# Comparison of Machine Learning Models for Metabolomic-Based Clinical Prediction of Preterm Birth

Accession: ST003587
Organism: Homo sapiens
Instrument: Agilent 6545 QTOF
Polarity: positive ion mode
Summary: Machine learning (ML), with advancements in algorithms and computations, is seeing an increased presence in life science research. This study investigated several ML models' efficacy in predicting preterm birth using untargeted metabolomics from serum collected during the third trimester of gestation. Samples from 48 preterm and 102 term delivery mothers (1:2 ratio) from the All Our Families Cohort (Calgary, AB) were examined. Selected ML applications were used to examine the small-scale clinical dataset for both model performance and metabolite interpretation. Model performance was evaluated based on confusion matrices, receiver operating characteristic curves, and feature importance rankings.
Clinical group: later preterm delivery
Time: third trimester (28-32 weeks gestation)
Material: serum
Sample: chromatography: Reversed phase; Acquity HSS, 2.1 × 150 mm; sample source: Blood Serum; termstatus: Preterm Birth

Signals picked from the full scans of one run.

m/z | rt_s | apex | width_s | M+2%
521.262 | 436 | 9.4e2 | 3 | -
240.129 | 436 | 5.7e2 | 2 | -
236.134 | 436 | 5.6e2 | 16 | -
565.336 | 436 | 5.5e2 | 9 | -
170.083 | 437 | 1.4e3 | 5 | -
150.072 | 437 | 1.3e3 | 5 | -
175.080 | 437 | 5.2e2 | 5 | -
208.169 | 437 | 1.4e3 | 4 | -
283.150 | 437 | 1.0e3 | 4 | -
255.116 | 437 | 9.9e2 | 3 | -
70.991 | 437 | 5.2e2 | 12 | -
335.182 | 437 | 5.1e2 | 12 | -
295.069 | 438 | 1.0e3 | 3 | -
191.104 | 438 | 8.4e2 | 4 | -
157.083 | 438 | 6.4e2 | 11 | -
389.249 | 438 | 3.2e3 | 9 | -
265.176 | 439 | 2.2e3 | 8 | -
433.274 | 439 | 2.0e3 | 11 | -
247.130 | 439 | 3.0e3 | 4 | -
440.247 | 439 | 5.4e2 | 9 | -
90.507 | 440 | 2.3e3 | 58 | -
477.300 | 440 | 1.4e3 | 12 | -
219.098 | 440 | 6.8e2 | 7 | -
418.234 | 440 | 6.3e2 | 11 | -
96.960 | 440 | 5.5e2 | 91 | -
462.260 | 440 | 5.2e2 | 8 | -
69.994 | 441 | 9.9e2 | 56 | -
186.956 | 441 | 7.9e2 | 9 | -
255.156 | 441 | 5.2e2 | 7 | -
193.119 | 441 | 1.3e3 | 6 | -
499.230 | 442 | 2.2e3 | 2 | -
159.554 | 442 | 1.8e3 | 4 | -
105.033 | 442 | 1.4e3 | 3 | -
91.504 | 442 | 9.4e2 | 29 | -
117.091 | 442 | 5.1e2 | 4 | -
142.976 | 442 | 9.6e2 | 7 | -
337.198 | 442 | 7.1e2 | 6 | -
206.088 | 442 | 6.7e2 | 3 | -
355.210 | 442 | 1.4e3 | 3 | -
390.249 | 442 | 1.1e3 | 4 | -
243.054 | 442 | 9.8e2 | 3 | -
391.207 | 443 | 1.6e3 | 4 | -
84.960 | 443 | 1.3e3 | 10 | -
323.079 | 443 | 1.2e3 | 4 | -
271.049 | 443 | 1.2e3 | 3 | -
216.097 | 443 | 1.2e3 | 3 | -
210.079 | 443 | 1.2e3 | 3 | -
355.143 | 443 | 1.1e3 | 3 | -
125.986 | 443 | 2.8e3 | 91 | -
169.053 | 443 | 1.1e3 | 3 | -
199.180 | 443 | 7.7e2 | 3 | -
221.162 | 443 | 6.3e2 | 4 | -
158.153 | 443 | 5.7e2 | 3 | -
311.182 | 443 | 2.2e3 | 5 | -
296.255 | 443 | 8.4e2 | 5 | -
205.143 | 444 | 9.1e2 | 3 | -
233.113 | 444 | 9.2e2 | 4 | -
402.168 | 444 | 7.6e2 | 2 | -
387.204 | 444 | 6.6e2 | 2 | -
332.182 | 445 | 2.2e3 | 4 | -
563.244 | 445 | 7.3e2 | 5 | -
605.355 | 445 | 6.9e2 | 2 | -
248.618 | 445 | 7.3e2 | 4 | -
397.183 | 445 | 6.2e2 | 5 | -
150.572 | 445 | 5.7e2 | 9 | -
170.584 | 445 | 5.2e2 | 8 | -
309.127 | 445 | 3.2e3 | 7 | -
357.192 | 445 | 1.5e3 | 4 | -
325.092 | 445 | 1.4e3 | 5 | -
367.172 | 445 | 1.4e3 | 7 | -
364.116 | 445 | 7.4e2 | 8 | -
315.163 | 445 | 5.7e2 | 3 | -
57.069 | 446 | 1.9e3 | 9 | -
243.941 | 446 | 1.1e3 | 4 | -
367.125 | 446 | 6.7e2 | 4 | -
183.069 | 446 | 1.5e3 | 4 | -
257.106 | 446 | 1.3e3 | 5 | -
109.101 | 446 | 1.3e3 | 8 | -
456.282 | 446 | 1.2e3 | 4 | -
340.219 | 446 | 1.1e3 | 4 | -
482.738 | 446 | 1.0e3 | 4 | -
488.225 | 446 | 8.0e2 | 4 | -
351.204 | 446 | 6.5e2 | 2 | -
249.111 | 446 | 5.7e2 | 7 | -
299.145 | 446 | 5.4e2 | 7 | -
349.204 | 446 | 3.6e3 | 4 | -
481.273 | 446 | 3.1e3 | 4 | -
107.966 | 446 | 2.8e3 | 4 | -
188.000 | 446 | 2.6e3 | 7 | -
240.129 | 446 | 2.5e3 | 5 | -
371.097 | 446 | 2.5e3 | 5 | -
248.117 | 446 | 2.4e3 | 4 | -
388.087 | 446 | 2.4e3 | 4 | -
349.157 | 446 | 1.7e3 | 6 | -
190.001 | 446 | 1.5e3 | 6 | -
405.077 | 446 | 1.5e3 | 6 | -
512.202 | 446 | 1.4e3 | 4 | -
475.256 | 446 | 1.4e3 | 4 | -
366.181 | 446 | 1.1e3 | 5 | -
373.663 | 446 | 1.0e3 | 5 | -
